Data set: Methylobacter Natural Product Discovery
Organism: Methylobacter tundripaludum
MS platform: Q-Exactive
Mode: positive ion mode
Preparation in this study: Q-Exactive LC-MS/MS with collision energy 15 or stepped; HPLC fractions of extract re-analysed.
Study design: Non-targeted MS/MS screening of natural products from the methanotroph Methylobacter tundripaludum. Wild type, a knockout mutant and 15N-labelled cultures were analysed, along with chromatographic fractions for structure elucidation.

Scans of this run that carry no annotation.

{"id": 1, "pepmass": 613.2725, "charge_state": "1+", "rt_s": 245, "mzs": [75.107,91.926,129.919,139.050,263.978,346.701,434.675,466.894,610.297,613.273], "intensities": [0.041,0.083,0.044,0.043,0.045,0.040,0.043,0.054,0.043,1.000]}

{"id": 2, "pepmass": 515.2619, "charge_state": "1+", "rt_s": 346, "mzs": [142.939,395.313,435.305,442.524,515.262], "intensities": [0.063,0.027,0.006,0.005,1.000]}

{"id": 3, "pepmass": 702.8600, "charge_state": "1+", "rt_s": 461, "mzs": [90.977,158.964,226.952,294.938,362.926,430.914,498.901,566.889], "intensities": [0.567,0.577,1.000,0.022,0.097,0.351,0.056,0.067]}

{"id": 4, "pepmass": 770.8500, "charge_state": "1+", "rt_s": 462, "mzs": [90.977,158.964,226.952,294.938,362.926,430.914,498.901,566.889,634.876], "intensities": [0.497,0.552,1.000,0.037,0.135,0.124,0.162,0.060,0.037]}

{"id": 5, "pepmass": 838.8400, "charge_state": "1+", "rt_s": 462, "mzs": [90.977,158.964,226.952,294.938,362.926,430.914,498.901,566.889,634.876,702.864], "intensities": [0.391,0.496,1.000,0.053,0.189,0.121,0.032,0.120,0.030,0.051]}
